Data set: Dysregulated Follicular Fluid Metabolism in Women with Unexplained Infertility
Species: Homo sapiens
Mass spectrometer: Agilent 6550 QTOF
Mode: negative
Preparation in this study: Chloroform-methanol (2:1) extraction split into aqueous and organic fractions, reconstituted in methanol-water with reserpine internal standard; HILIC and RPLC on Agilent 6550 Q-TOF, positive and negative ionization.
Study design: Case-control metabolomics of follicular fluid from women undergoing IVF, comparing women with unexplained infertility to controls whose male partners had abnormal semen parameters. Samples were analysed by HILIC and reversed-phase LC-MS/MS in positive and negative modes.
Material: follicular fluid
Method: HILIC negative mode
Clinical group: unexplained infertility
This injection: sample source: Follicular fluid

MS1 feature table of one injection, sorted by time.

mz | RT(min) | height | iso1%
162.9986 | 16.35 | 8.0e2 | -
178.9936 | 16.35 | 7.8e2 | -
318.9950 | 16.35 | 7.5e2 | -
192.8895 | 16.35 | 7.5e2 | -
358.9949 | 16.35 | 6.9e2 | -
106.9801 | 16.35 | 6.3e2 | -
140.9954 | 16.35 | 5.3e2 | -
194.0463 | 16.35 | 5.2e2 | -
166.9945 | 16.35 | 4.8e2 | -
405.0093 | 16.35 | 4.4e2 | -
269.9019 | 16.35 | 4.2e2 | -
351.1268 | 16.35 | 4.2e2 | -
313.1654 | 16.35 | 2.9e2 | -
286.9916 | 16.39 | 1.0e3 | -
298.9945 | 16.39 | 8.5e2 | -
306.9999 | 16.39 | 8.1e2 | -
222.9949 | 16.39 | 6.5e2 | -
332.9123 | 16.39 | 6.0e2 | -
276.8832 | 16.39 | 5.8e2 | -
284.9967 | 16.39 | 5.4e2 | -
302.9307 | 16.39 | 5.3e2 | -
238.9953 | 16.39 | 5.2e2 | -
316.8985 | 16.39 | 5.0e2 | -
238.9202 | 16.39 | 4.6e2 | -
275.9366 | 16.39 | 4.4e2 | -
371.1883 | 16.39 | 3.7e2 | -
236.9930 | 16.43 | 9.5e2 | -
265.1455 | 16.43 | 8.6e2 | -
252.9923 | 16.43 | 5.4e2 | -
348.8764 | 16.43 | 5.0e2 | -
423.0095 | 16.43 | 3.3e2 | -
187.0001 | 16.46 | 9.3e2 | -
224.9951 | 16.46 | 7.8e2 | -
331.9186 | 16.46 | 7.0e2 | -
157.9433 | 16.46 | 5.9e2 | -
218.9095 | 16.46 | 5.5e2 | -
132.9916 | 16.46 | 5.4e2 | -
277.9322 | 16.46 | 5.0e2 | -
140.9170 | 16.46 | 4.8e2 | -
182.9866 | 16.46 | 4.3e2 | -
261.9160 | 16.46 | 3.8e2 | -
369.0374 | 16.46 | 3.5e2 | -
340.0175 | 16.46 | 3.4e2 | -
341.0062 | 16.51 | 9.9e2 | -
138.9201 | 16.51 | 8.7e2 | -
332.9157 | 16.51 | 8.1e2 | -
339.0069 | 16.51 | 7.1e2 | -
112.9220 | 16.51 | 6.7e2 | -
210.9761 | 16.51 | 6.7e2 | -
283.2651 | 16.51 | 6.3e2 | -
148.9507 | 16.51 | 4.9e2 | -
114.9193 | 16.51 | 3.7e2 | -
230.9880 | 16.55 | 9.9e2 | -
181.9201 | 16.55 | 9.6e2 | -
373.0105 | 16.55 | 8.2e2 | -
252.9419 | 16.55 | 6.8e2 | -
190.9939 | 16.55 | 6.7e2 | -
180.9261 | 16.55 | 5.3e2 | -
254.9401 | 16.55 | 4.4e2 | -
159.9792 | 16.59 | 5.4e2 | -
263.0112 | 16.59 | 4.7e2 | -
183.9156 | 16.59 | 4.7e2 | -
262.9925 | 16.60 | 6.9e2 | -
196.9866 | 16.60 | 6.6e2 | -
391.0053 | 16.60 | 4.3e2 | -
177.9016 | 16.62 | 8.3e2 | -
114.9888 | 16.62 | 7.7e2 | -
300.9700 | 16.62 | 5.6e2 | -
188.9732 | 16.62 | 5.2e2 | -
178.9487 | 16.62 | 4.9e2 | -
318.9907 | 16.62 | 4.4e2 | -
110.9256 | 16.62 | 3.6e2 | -
255.2327 | 16.67 | 8.8e2 | -
254.7700 | 16.67 | 6.2e2 | -
150.8616 | 16.67 | 5.5e2 | -
269.9667 | 16.67 | 3.9e2 | -
257.0701 | 16.67 | 3.8e2 | -
434.9294 | 16.67 | 2.6e2 | -
161.9482 | 16.72 | 1.0e3 | -
116.0354 | 16.72 | 8.0e2 | -
118.9800 | 16.72 | 7.7e2 | -
157.8616 | 16.72 | 4.2e2 | -
146.9619 | 16.75 | 9.1e2 | -
258.7657 | 16.75 | 6.9e2 | -
201.1028 | 16.75 | 6.0e2 | -
301.8197 | 16.75 | 5.3e2 | -
132.9940 | 16.75 | 3.1e2 | -
120.9364 | 16.79 | 9.0e2 | -
196.8768 | 16.79 | 8.8e2 | -
116.0499 | 16.79 | 6.5e2 | -
304.9146 | 16.79 | 5.5e2 | -
372.9096 | 16.79 | 3.5e2 | -
375.8990 | 16.81 | 8.5e2 | -
161.9470 | 16.81 | 6.6e2 | -
203.8311 | 16.81 | 6.3e2 | -
297.0297 | 16.81 | 6.3e2 | -
177.8456 | 16.81 | 4.5e2 | -
299.9519 | 16.82 | 9.2e2 | -
136.8636 | 16.82 | 9.0e2 | -
335.7977 | 16.82 | 6.4e2 | -
